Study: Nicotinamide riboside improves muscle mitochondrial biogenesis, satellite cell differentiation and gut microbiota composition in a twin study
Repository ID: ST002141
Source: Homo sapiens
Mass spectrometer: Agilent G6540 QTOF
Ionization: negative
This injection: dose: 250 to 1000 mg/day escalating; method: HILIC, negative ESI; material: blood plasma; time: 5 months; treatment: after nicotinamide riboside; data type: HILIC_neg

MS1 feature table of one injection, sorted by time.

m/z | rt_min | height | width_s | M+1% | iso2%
478.997 | 11.80 | 1.2e3 | 31 | - | -
593.001 | 11.80 | 1.1e3 | 18 | - | -
246.996 | 11.80 | 1.1e3 | 5 | - | -
768.998 | 11.80 | 8.8e2 | 6 | - | -
398.995 | 11.81 | 1.3e3 | 23 | - | -
284.997 | 11.81 | 1.3e3 | 35 | - | -
602.999 | 11.81 | 1.2e3 | 20 | - | -
394.993 | 11.81 | 1.2e3 | 10 | - | -
849.007 | 11.81 | 1.1e3 | 18 | - | -
755.009 | 11.81 | 8.7e2 | 4 | - | -
338.998 | 11.82 | 1.1e3 | 10 | - | -
837.006 | 11.82 | 1.1e3 | 26 | - | -
685.004 | 11.82 | 1.0e3 | 7 | - | -
469.000 | 11.83 | 1.3e3 | 6 | - | -
649.000 | 11.83 | 1.2e3 | 43 | - | -
402.996 | 11.83 | 1.2e3 | 32 | - | -
242.989 | 11.83 | 1.1e3 | 35 | - | -
659.004 | 11.83 | 1.0e3 | 5 | - | -
364.994 | 11.83 | 9.7e2 | 7 | - | -
865.006 | 11.83 | 9.1e2 | 60 | - | -
212.994 | 11.83 | 8.6e2 | 10 | - | -
924.999 | 11.83 | 8.5e2 | 13 | - | -
589.003 | 11.84 | 1.3e3 | 9 | - | -
382.994 | 11.84 | 1.2e3 | 7 | - | -
580.993 | 11.84 | 1.2e3 | 7 | - | -
460.999 | 11.84 | 1.2e3 | 10 | - | -
619.005 | 11.84 | 1.1e3 | 4 | - | -
735.001 | 11.84 | 1.1e3 | 23 | - | -
718.999 | 11.84 | 1.1e3 | 11 | - | -
236.981 | 11.84 | 9.9e2 | 12 | - | -
557.001 | 11.85 | 1.3e3 | 4 | - | -
713.002 | 11.85 | 1.3e3 | 67 | - | -
542.997 | 11.85 | 1.2e3 | 28 | - | -
240.990 | 11.85 | 9.2e2 | 18 | - | -
895.003 | 11.85 | 9.2e2 | 15 | - | -
592.994 | 11.86 | 1.1e3 | 8 | - | -
238.996 | 11.86 | 1.0e3 | 27 | - | -
739.006 | 11.86 | 9.5e2 | 8 | - | -
789.012 | 11.86 | 9.3e2 | 6 | - | -
282.998 | 11.86 | 8.2e2 | 3 | - | -
487.002 | 11.87 | 1.3e3 | 4 | - | -
499.002 | 11.87 | 1.3e3 | 4 | - | -
693.006 | 11.87 | 1.1e3 | 8 | - | -
731.003 | 11.87 | 1.1e3 | 31 | - | -
869.010 | 11.87 | 1.1e3 | 10 | - | -
602.991 | 11.87 | 1.0e3 | 5 | - | -
286.988 | 11.87 | 9.9e2 | 9 | - | -
947.007 | 11.87 | 8.9e2 | 15 | - | -
298.998 | 11.87 | 8.8e2 | 6 | - | -
386.993 | 11.88 | 1.2e3 | 8 | - | -
716.993 | 11.88 | 1.2e3 | 8 | - | -
536.998 | 11.88 | 1.1e3 | 6 | - | -
412.993 | 11.88 | 1.0e3 | 5 | - | -
698.998 | 11.88 | 9.9e2 | 6 | - | -
364.988 | 11.89 | 1.3e3 | 4 | - | -
346.993 | 11.89 | 1.3e3 | 21 | - | -
638.993 | 11.89 | 1.0e3 | 3 | - | -
927.005 | 11.89 | 9.9e2 | 26 | - | -
366.999 | 11.89 | 8.8e2 | 4 | - | -
618.994 | 11.90 | 1.0e3 | 4 | - | -
634.994 | 11.90 | 9.2e2 | 7 | - | -
394.987 | 11.91 | 1.2e3 | 8 | - | -
302.992 | 11.91 | 1.2e3 | 11 | - | -
442.998 | 11.91 | 1.1e3 | 4 | - | -
444.992 | 11.92 | 1.2e3 | 38 | - | -
643.002 | 11.92 | 1.2e3 | 21 | - | -
751.005 | 11.92 | 1.1e3 | 28 | - | -
414.997 | 11.92 | 1.1e3 | 12 | - | -
338.989 | 11.92 | 1.1e3 | 6 | - | -
789.000 | 11.92 | 9.0e2 | 6 | - | -
316.989 | 11.92 | 8.9e2 | 6 | - | -
727.003 | 11.93 | 1.3e3 | 72 | - | -
424.993 | 11.93 | 1.2e3 | 6 | - | -
250.993 | 11.93 | 1.2e3 | 44 | - | -
797.004 | 11.93 | 1.2e3 | 79 | - | -
348.993 | 11.93 | 1.1e3 | 5 | - | -
839.002 | 11.93 | 1.1e3 | 30 | - | -
771.004 | 11.93 | 1.1e3 | 76 | - | -
747.000 | 11.93 | 1.1e3 | 40 | - | -
260.998 | 11.93 | 1.0e3 | 8 | - | -
769.003 | 11.93 | 9.8e2 | 28 | - | -
767.011 | 11.93 | 9.6e2 | 4 | - | -
606.994 | 11.94 | 1.1e3 | 7 | - | -
330.994 | 11.94 | 8.7e2 | 11 | - | -
234.984 | 11.94 | 8.5e2 | 9 | - | -
951.012 | 11.95 | 8.2e2 | 12 | - | -
342.992 | 11.96 | 1.2e3 | 25 | - | -
421.001 | 11.96 | 1.1e3 | 10 | - | -
793.004 | 11.96 | 1.1e3 | 18 | - | -
600.997 | 11.96 | 1.0e3 | 9 | - | -
710.996 | 11.96 | 1.0e3 | 9 | - | -
911.002 | 11.96 | 8.8e2 | 9 | - | -
893.000 | 11.96 | 8.4e2 | 17 | - | -
412.999 | 11.97 | 1.2e3 | 6 | - | -
428.993 | 11.97 | 1.2e3 | 17 | - | -
464.995 | 11.97 | 1.2e3 | 12 | - | -
883.007 | 11.97 | 1.1e3 | 39 | - | -
785.005 | 11.97 | 9.9e2 | 10 | - | -
849.003 | 11.97 | 9.0e2 | 8 | - | -
865.008 | 11.97 | 8.3e2 | 4 | - | -
611.000 | 11.98 | 1.2e3 | 61 | - | -
354.994 | 11.98 | 1.2e3 | 19 | - | -
741.003 | 11.98 | 1.2e3 | 50 | - | -
825.014 | 11.98 | 8.8e2 | 6 | - | -
242.987 | 11.98 | 8.6e2 | 9 | - | -
348.999 | 11.99 | 9.7e2 | 3 | - | -
290.987 | 11.99 | 9.4e2 | 4 | - | -
291.006 | 11.99 | 9.2e2 | 3 | - | -
1019.009 | 11.99 | 8.7e2 | 20 | - | -
328.990 | 11.99 | 8.7e2 | 4 | - | -
593.000 | 12.00 | 1.2e3 | 18 | - | -
302.989 | 12.00 | 1.1e3 | 13 | - | -
246.982 | 12.00 | 1.1e3 | 23 | - | -
787.005 | 12.00 | 1.1e3 | 26 | - | -
320.994 | 12.00 | 1.0e3 | 16 | - | -
304.992 | 12.00 | 1.0e3 | 9 | - | -
909.009 | 12.00 | 9.9e2 | 37 | - | -
887.007 | 12.00 | 9.8e2 | 92 | - | -
693.001 | 12.01 | 1.2e3 | 17 | - | -
735.005 | 12.01 | 1.1e3 | 26 | - | -
959.005 | 12.01 | 8.5e2 | 16 | - | -
282.999 | 12.02 | 1.3e3 | 4 | - | -
526.994 | 12.02 | 1.2e3 | 6 | - | -
510.999 | 12.02 | 1.2e3 | 16 | - | -
340.994 | 12.02 | 1.1e3 | 10 | - | -
941.005 | 12.02 | 1.0e3 | 29 | - | -
476.992 | 12.02 | 1.0e3 | 15 | - | -
877.007 | 12.02 | 9.3e2 | 81 | - | -
119.036 | 12.02 | 8.5e2 | 16 | - | -
412.996 | 12.03 | 1.2e3 | 15 | - | -
715.000 | 12.03 | 1.0e3 | 10 | - | -
841.006 | 12.03 | 9.9e2 | 31 | - | -
594.993 | 12.03 | 9.9e2 | 4 | - | -
711.005 | 12.04 | 1.2e3 | 17 | - | -
366.996 | 12.04 | 1.1e3 | 7 | - | -
212.997 | 12.04 | 9.8e2 | 17 | - | -
813.004 | 12.04 | 9.5e2 | 21 | - | -
969.012 | 12.04 | 9.1e2 | 10 | - | -
236.980 | 12.04 | 9.0e2 | 10 | - | -
362.995 | 12.05 | 1.3e3 | 33 | - | -
544.996 | 12.05 | 1.2e3 | 21 | - | -
630.999 | 12.05 | 1.2e3 | 44 | - | -
342.988 | 12.05 | 1.2e3 | 2 | - | -
638.997 | 12.05 | 1.1e3 | 23 | - | -
498.996 | 12.06 | 1.3e3 | 30 | - | -
364.993 | 12.06 | 1.1e3 | 12 | - | -
288.996 | 12.06 | 9.8e2 | 6 | - | -
931.002 | 12.06 | 8.4e2 | 19 | - | -
719.005 | 12.07 | 1.2e3 | 41 | - | -
334.986 | 12.07 | 1.1e3 | 6 | - | -
855.005 | 12.07 | 1.0e3 | 29 | - | -
619.007 | 12.07 | 1.0e3 | 5 | - | -
570.992 | 12.07 | 9.7e2 | 9 | - | -
272.998 | 12.07 | 9.0e2 | 8 | - | -
576.996 | 12.08 | 1.1e3 | 14 | - | -
829.006 | 12.08 | 8.5e2 | 29 | - | -
601.006 | 12.09 | 1.1e3 | 6 | - | -
745.002 | 12.09 | 1.0e3 | 27 | - | -
685.006 | 12.09 | 9.3e2 | 7 | - | -
907.007 | 12.09 | 8.4e2 | 7 | - | -
242.992 | 12.09 | 8.2e2 | 4 | - | -
781.011 | 12.10 | 1.2e3 | 10 | - | -
623.002 | 12.10 | 1.2e3 | 9 | - | -
805.003 | 12.10 | 1.0e3 | 24 | - | -
717.002 | 12.10 | 9.8e2 | 30 | - | -
1007.017 | 12.10 | 8.3e2 | 12 | - | -
426.993 | 12.11 | 1.3e3 | 4 | - | -
614.999 | 12.11 | 1.2e3 | 10 | - | -
600.995 | 12.11 | 1.0e3 | 6 | - | -
341.001 | 12.12 | 1.3e3 | 10 | - | -
629.002 | 12.12 | 1.2e3 | 11 | - | -
775.004 | 12.12 | 1.1e3 | 13 | - | -
827.004 | 12.12 | 1.1e3 | 42 | - | -
620.998 | 12.13 | 1.2e3 | 13 | - | -
622.997 | 12.13 | 1.1e3 | 21 | - | -
240.991 | 12.13 | 1.0e3 | 20 | - | -
813.000 | 12.13 | 9.4e2 | 6 | - | -
817.005 | 12.13 | 9.2e2 | 17 | - | -
777.004 | 12.13 | 8.9e2 | 7 | - | -
274.994 | 12.14 | 1.3e3 | 41 | - | -
773.002 | 12.14 | 1.2e3 | 23 | - | -
847.008 | 12.14 | 9.7e2 | 24 | - | -
480.999 | 12.15 | 1.2e3 | 2 | - | -
380.990 | 12.15 | 1.2e3 | 6 | - | -
298.995 | 12.15 | 1.1e3 | 45 | - | -
671.002 | 12.15 | 1.1e3 | 29 | - | -
258.999 | 12.15 | 1.1e3 | 5 | - | -
518.990 | 12.15 | 1.1e3 | 4 | - | -
330.992 | 12.15 | 8.4e2 | 12 | - | -
510.993 | 12.16 | 1.2e3 | 5 | - | -
428.990 | 12.16 | 1.1e3 | 5 | - | -
803.003 | 12.16 | 1.0e3 | 55 | - | -
659.005 | 12.16 | 9.0e2 | 5 | - | -
399.000 | 12.17 | 1.1e3 | 6 | - | -
780.999 | 12.17 | 9.4e2 | 9 | - | -
866.997 | 12.17 | 9.2e2 | 3 | - | -
488.993 | 12.18 | 1.3e3 | 21 | - | -
230.987 | 12.18 | 1.1e3 | 10 | - | -
320.995 | 12.18 | 1.0e3 | 17 | - | -
849.010 | 12.18 | 8.7e2 | 10 | - | -
865.007 | 12.18 | 8.3e2 | 12 | - | -
655.000 | 12.19 | 1.3e3 | 50 | - | -
478.995 | 12.19 | 1.2e3 | 24 | - | -
690.998 | 12.19 | 1.1e3 | 35 | - | -
355.000 | 12.19 | 1.0e3 | 4 | - | -
290.987 | 12.19 | 9.7e2 | 8 | - | -
176.998 | 12.19 | 8.8e2 | 10 | - | -
899.007 | 12.19 | 8.4e2 | 31 | - | -
226.997 | 12.20 | 1.3e3 | 6 | - | -
633.001 | 12.20 | 1.2e3 | 37 | - | -
531.003 | 12.20 | 1.1e3 | 11 | - | -
364.993 | 12.20 | 1.0e3 | 7 | - | -
843.007 | 12.20 | 9.8e2 | 20 | - | -
234.985 | 12.20 | 8.6e2 | 5 | - | -
927.004 | 12.20 | 8.4e2 | 17 | - | -
751.000 | 12.20 | 8.3e2 | 4 | - | -
250.993 | 12.21 | 1.2e3 | 17 | - | -
316.988 | 12.21 | 1.1e3 | 4 | - | -
789.005 | 12.21 | 1.0e3 | 18 | - | -
286.989 | 12.21 | 9.7e2 | 14 | - | -
246.998 | 12.21 | 9.3e2 | 17 | - | -
562.999 | 12.22 | 1.3e3 | 28 | - | -
587.006 | 12.22 | 1.1e3 | 10 | - | -
612.998 | 12.23 | 1.3e3 | 20 | - | -
426.993 | 12.23 | 1.3e3 | 6 | - | -
312.991 | 12.23 | 1.1e3 | 53 | - | -
542.995 | 12.23 | 1.1e3 | 4 | - | -
282.998 | 12.23 | 9.8e2 | 15 | - | -
981.001 | 12.23 | 9.0e2 | 11 | - | -
673.003 | 12.24 | 1.1e3 | 23 | - | -
755.002 | 12.24 | 1.1e3 | 32 | - | -
1099.011 | 12.24 | 8.3e2 | 12 | - | -
454.995 | 12.25 | 1.2e3 | 6 | - | -
771.010 | 12.25 | 1.1e3 | 12 | - | -
437.002 | 12.26 | 1.2e3 | 4 | - | -
392.995 | 12.26 | 1.2e3 | 6 | - | -
744.996 | 12.26 | 1.1e3 | 6 | - | -
581.004 | 12.26 | 1.1e3 | 15 | - | -
832.998 | 12.26 | 9.4e2 | 9 | - | -
526.992 | 12.27 | 1.3e3 | 4 | - | -
556.996 | 12.27 | 1.2e3 | 31 | - | -
348.992 | 12.27 | 1.2e3 | 12 | - | -
384.990 | 12.27 | 1.1e3 | 11 | - | -
620.994 | 12.27 | 1.1e3 | 4 | - | -
843.010 | 12.28 | 1.1e3 | 7 | - | -
685.000 | 12.28 | 1.1e3 | 28 | - | -
839.007 | 12.28 | 9.4e2 | 22 | 68 | -
891.004 | 12.28 | 8.4e2 | 14 | - | -
837.001 | 12.28 | 8.2e2 | 7 | - | -
316.987 | 12.29 | 1.0e3 | 12 | - | -
330.999 | 12.29 | 9.6e2 | 8 | - | -
362.990 | 12.29 | 9.2e2 | 6 | - | -
853.013 | 12.29 | 8.4e2 | 17 | - | -
405.000 | 12.30 | 1.2e3 | 10 | - | -
777.009 | 12.30 | 1.1e3 | 7 | - | -
328.998 | 12.30 | 9.1e2 | 4 | - | -
751.006 | 12.30 | 8.8e2 | 8 | - | -
877.000 | 12.31 | 8.8e2 | 11 | - | -
691.004 | 12.33 | 1.1e3 | 12 | - | -
807.011 | 12.33 | 9.6e2 | 11 | - | -
1011.003 | 12.33 | 8.2e2 | 7 | - | -
388.999 | 12.34 | 1.3e3 | 10 | - | -
352.995 | 12.34 | 1.2e3 | 7 | - | -
274.989 | 12.34 | 1.1e3 | 4 | - | -
864.999 | 12.34 | 1.0e3 | 12 | - | -
927.017 | 12.34 | 9.5e2 | 4 | - | -
639.005 | 12.34 | 8.9e2 | 5 | - | -
959.010 | 12.34 | 8.6e2 | 15 | - | -
380.996 | 12.35 | 1.1e3 | 12 | - | -
774.998 | 12.35 | 9.2e2 | 10 | - | -
724.991 | 12.35 | 8.5e2 | 7 | - | -
679.008 | 12.35 | 8.4e2 | 5 | - | -
230.989 | 12.36 | 1.2e3 | 9 | - | -
364.996 | 12.36 | 1.1e3 | 3 | - | -
321.000 | 12.37 | 1.0e3 | 4 | - | -
544.997 | 12.37 | 9.8e2 | 5 | - | -
438.989 | 12.38 | 1.2e3 | 4 | - | -
286.994 | 12.39 | 1.1e3 | 9 | - | -
762.996 | 12.39 | 9.0e2 | 2 | 52 | -
284.994 | 12.39 | 8.9e2 | 4 | - | -
362.990 | 12.40 | 1.3e3 | 8 | - | -
468.988 | 12.40 | 1.1e3 | 7 | - | -
462.991 | 12.40 | 1.1e3 | 4 | - | -
720.997 | 12.40 | 9.5e2 | 7 | - | -
434.992 | 12.41 | 1.2e3 | 6 | - | -
755.010 | 12.41 | 9.9e2 | 6 | - | -
643.004 | 12.41 | 9.4e2 | 6 | - | -
993.010 | 12.41 | 9.3e2 | 20 | - | -
496.995 | 12.42 | 1.2e3 | 31 | - | -
479.000 | 12.42 | 1.2e3 | 9 | - | -
715.001 | 12.42 | 1.1e3 | 18 | - | -
590.994 | 12.42 | 8.6e2 | 6 | - | -
989.000 | 12.42 | 8.4e2 | 5 | - | -
1013.010 | 12.42 | 8.4e2 | 4 | - | -
230.987 | 12.43 | 1.3e3 | 4 | - | -
713.007 | 12.43 | 1.0e3 | 4 | - | -
364.988 | 12.44 | 1.1e3 | 6 | - | -
454.994 | 12.45 | 1.3e3 | 7 | - | -
222.995 | 12.46 | 9.4e2 | 4 | - | -
